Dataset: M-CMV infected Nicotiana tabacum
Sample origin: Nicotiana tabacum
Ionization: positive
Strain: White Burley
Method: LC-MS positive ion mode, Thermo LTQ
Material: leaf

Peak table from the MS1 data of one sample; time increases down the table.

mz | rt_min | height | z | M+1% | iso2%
911.7 | 6.19 | 5.3e4 | - | - | -
848.7 | 6.19 | 4.9e4 | - | - | -
907.3 | 6.19 | 4.3e4 | - | - | -
791.6 | 6.19 | 3.9e4 | - | - | -
876.7 | 6.19 | 2.5e4 | - | - | -
624.5 | 6.19 | 2.1e4 | - | - | -
883.9 | 6.19 | 2.1e4 | - | - | -
202.2 | 6.19 | 1.9e4 | - | - | -
667.5 | 6.19 | 1.8e4 | - | - | -
536.3 | 6.19 | 1.7e4 | - | - | -
839.6 | 6.19 | 1.6e4 | - | - | -
634.5 | 6.19 | 1.6e4 | - | - | -
900.7 | 6.19 | 1.5e4 | - | - | -
705.5 | 6.20 | 8.4e4 | - | - | -
829.7 | 6.20 | 6.3e4 | 1 | 49 | -
930.6 | 6.20 | 4.4e4 | - | - | -
885.7 | 6.20 | 4.3e4 | - | - | -
647.8 | 6.20 | 4.2e4 | - | - | -
860.7 | 6.20 | 3.3e4 | 1 | 77 | -
954.3 | 6.20 | 3.2e4 | - | - | -
762.6 | 6.20 | 2.9e4 | 1 | 48 | -
636.5 | 6.20 | 2.7e4 | - | - | -
939.6 | 6.20 | 1.9e4 | - | - | -
882.7 | 6.20 | 1.8e4 | 1 | 66 | -
825.7 | 6.20 | 1.7e4 | - | - | -
961.6 | 6.20 | 1.5e4 | - | - | -
910.7 | 6.21 | 4.7e4 | - | - | -
836.7 | 6.21 | 2.5e4 | - | - | -
645.8 | 6.21 | 1.7e4 | - | - | -
942.4 | 6.21 | 1.6e4 | - | - | -
923.9 | 6.21 | 1.5e4 | - | - | -
903.3 | 6.22 | 5.4e4 | - | - | -
925.8 | 6.22 | 4.5e4 | - | - | -
626.4 | 6.22 | 4.1e4 | - | - | -
670.9 | 6.22 | 3.6e4 | - | - | -
908.5 | 6.22 | 3.4e4 | - | - | -
849.7 | 6.22 | 3.0e4 | 1 | 69 | -
935.9 | 6.22 | 2.4e4 | - | - | -
845.7 | 6.22 | 2.2e4 | - | - | -
844.7 | 6.22 | 2.0e4 | - | - | -
599.7 | 6.22 | 1.6e4 | - | - | -
594.2 | 6.22 | 6.5e4 | 1 | 36 | 12
409.3 | 6.22 | 6.4e4 | 1 | 40 | 19
704.7 | 6.22 | 3.1e4 | - | - | -
625.8 | 6.22 | 2.2e4 | - | - | -
953.7 | 6.22 | 2.0e4 | - | - | -
858.8 | 6.22 | 1.6e4 | - | - | -
811.7 | 6.22 | 1.6e4 | - | - | -
681.1 | 6.23 | 8.3e4 | - | - | -
886.4 | 6.23 | 6.0e4 | - | - | -
664.0 | 6.23 | 4.0e4 | - | - | -
937.8 | 6.23 | 3.5e4 | - | - | -
648.8 | 6.23 | 3.1e4 | - | - | -
429.5 | 6.23 | 2.8e4 | - | - | -
957.6 | 6.23 | 2.7e4 | 1 | 78 | -
628.5 | 6.23 | 2.3e4 | - | - | -
784.5 | 6.23 | 2.3e4 | - | - | -
820.6 | 6.23 | 2.2e4 | - | - | -
959.7 | 6.23 | 2.2e4 | - | - | -
834.7 | 6.23 | 2.0e4 | - | - | -
766.8 | 6.23 | 2.0e4 | - | - | -
599.3 | 6.23 | 1.9e4 | - | - | -
835.7 | 6.23 | 1.8e4 | - | - | -
726.0 | 6.23 | 1.7e4 | - | - | -
729.8 | 6.23 | 1.6e4 | - | - | -
870.8 | 6.23 | 1.6e4 | - | - | -
889.4 | 6.24 | 7.9e4 | 1 | 43 | -
742.4 | 6.24 | 4.9e4 | 1 | 51 | 25
874.8 | 6.24 | 4.1e4 | - | - | -
901.9 | 6.24 | 4.0e4 | - | - | -
862.5 | 6.24 | 3.5e4 | - | - | -
954.8 | 6.24 | 2.6e4 | 1 | 80 | -
640.5 | 6.24 | 2.5e4 | - | - | -
956.5 | 6.24 | 2.3e4 | - | - | -
627.6 | 6.24 | 2.2e4 | - | - | -
831.8 | 6.24 | 1.7e4 | - | - | -
388.3 | 6.24 | 1.5e4 | - | - | -
887.5 | 6.25 | 8.4e4 | - | - | -
912.4 | 6.25 | 8.3e4 | - | - | -
367.5 | 6.25 | 8.1e4 | - | - | -
664.4 | 6.25 | 7.7e4 | - | - | -
767.7 | 6.25 | 7.2e4 | - | - | -
671.7 | 6.25 | 5.9e4 | 1 | 54 | -
854.9 | 6.25 | 5.3e4 | 1 | 59 | -
852.8 | 6.25 | 3.2e4 | - | - | -
763.8 | 6.25 | 2.8e4 | - | - | -
192.8 | 6.25 | 2.5e4 | - | - | -
914.5 | 6.25 | 2.4e4 | - | - | -
845.2 | 6.25 | 2.4e4 | - | - | -
826.5 | 6.25 | 1.8e4 | - | - | -
837.6 | 6.25 | 1.8e4 | - | - | -
747.6 | 6.25 | 1.7e4 | - | - | -
909.1 | 6.25 | 1.6e4 | - | - | -
707.3 | 6.26 | 7.4e4 | - | - | -
764.5 | 6.26 | 6.5e4 | 1 | 36 | 29
880.6 | 6.26 | 4.9e4 | - | - | -
368.5 | 6.26 | 3.5e4 | - | - | -
637.8 | 6.26 | 2.9e4 | - | - | -
666.4 | 6.26 | 2.7e4 | - | - | -
929.6 | 6.26 | 2.3e4 | - | - | -
600.5 | 6.26 | 1.9e4 | - | - | -
940.0 | 6.26 | 1.8e4 | - | - | -
662.5 | 6.26 | 1.7e4 | - | - | -
801.1 | 6.26 | 1.6e4 | - | - | -
369.5 | 6.26 | 6.1e4 | 1 | 39 | -
702.6 | 6.26 | 5.0e4 | 1 | 58 | -
875.7 | 6.26 | 3.4e4 | - | - | -
863.6 | 6.26 | 2.6e4 | - | - | -
938.6 | 6.26 | 2.5e4 | - | - | -
846.6 | 6.26 | 2.4e4 | - | - | -
943.7 | 6.26 | 2.1e4 | - | - | -
742.0 | 6.26 | 1.8e4 | - | - | -
949.7 | 6.26 | 1.8e4 | 1 | 86 | -
641.5 | 6.26 | 1.6e4 | 1 | 63 | -
902.8 | 6.27 | 5.6e4 | - | - | -
880.1 | 6.27 | 5.2e4 | - | - | -
647.6 | 6.27 | 4.9e4 | - | - | -
954.4 | 6.27 | 3.3e4 | - | - | -
652.7 | 6.27 | 2.6e4 | - | - | -
638.6 | 6.27 | 2.0e4 | 1 | 57 | -
832.7 | 6.27 | 2.0e4 | 1 | 75 | -
696.5 | 6.27 | 1.8e4 | - | - | -
878.7 | 6.28 | 3.9e4 | - | - | -
877.7 | 6.28 | 2.9e4 | - | - | -
141.1 | 6.28 | 2.1e4 | - | - | -
844.6 | 6.28 | 1.6e4 | - | - | -
659.7 | 6.28 | 1.5e4 | - | - | -
698.6 | 6.29 | 5.8e4 | - | - | -
881.5 | 6.29 | 3.5e4 | - | - | -
155.1 | 6.29 | 3.3e4 | - | - | -
616.0 | 6.29 | 2.8e4 | - | - | -
697.8 | 6.29 | 2.4e4 | - | - | -
654.0 | 6.29 | 2.1e4 | - | - | -
903.5 | 6.29 | 6.7e4 | - | - | -
385.4 | 6.29 | 1.6e4 | - | - | -
206.1 | 6.30 | 2.1e4 | - | - | -
601.2 | 6.31 | 2.1e4 | 1 | 39 | -
200.9 | 6.32 | 6.7e4 | - | - | -
301.2 | 6.32 | 1.7e4 | - | - | -
220.0 | 6.33 | 1.6e4 | - | - | -
202.0 | 6.33 | 3.2e4 | - | - | -
207.1 | 6.33 | 1.6e4 | - | - | -
165.0 | 6.34 | 3.2e4 | - | - | -
303.5 | 6.34 | 2.3e4 | - | - | -
93.0 | 6.35 | 7.9e4 | - | - | -
205.1 | 6.35 | 7.7e4 | - | - | -
203.1 | 6.35 | 3.6e4 | - | - | -
287.0 | 6.36 | 2.6e4 | - | - | -
105.0 | 6.37 | 4.5e4 | - | - | -
105.9 | 6.38 | 7.5e4 | - | - | -
90.1 | 6.38 | 4.1e4 | - | - | -
94.2 | 6.39 | 3.1e4 | - | - | -
305.1 | 6.39 | 2.2e4 | - | - | -
194.0 | 6.39 | 3.0e4 | - | - | -
98.9 | 6.39 | 2.1e4 | - | - | -
295.1 | 6.42 | 3.5e4 | - | - | -
232.0 | 6.42 | 1.6e4 | - | - | -
186.1 | 6.45 | 5.4e4 | - | - | -
204.1 | 6.45 | 5.3e4 | - | - | -
115.2 | 6.45 | 4.2e4 | - | - | -
200.0 | 6.45 | 3.3e4 | - | - | -
188.0 | 6.45 | 2.8e4 | - | - | -
212.1 | 6.45 | 2.4e4 | - | - | -
295.8 | 6.46 | 4.8e4 | - | - | -
82.9 | 6.46 | 2.9e4 | - | - | -
212.9 | 6.46 | 2.8e4 | - | - | -
179.4 | 6.46 | 2.4e4 | - | - | -
217.1 | 6.46 | 2.1e4 | - | - | -
233.3 | 6.47 | 1.7e4 | - | - | -
195.1 | 6.50 | 6.5e4 | - | - | -
179.1 | 6.53 | 1.6e4 | - | - | -
92.0 | 6.56 | 2.4e4 | - | - | -
303.5 | 6.58 | 2.3e4 | - | - | -
179.4 | 6.58 | 2.6e4 | - | - | -
211.0 | 6.67 | 1.6e4 | - | - | -
209.9 | 6.68 | 5.3e4 | - | - | -
303.5 | 6.74 | 1.8e4 | - | - | -
195.2 | 6.76 | 4.1e4 | - | - | -
209.2 | 6.81 | 2.1e4 | - | - | -
303.5 | 6.89 | 1.9e4 | - | - | -
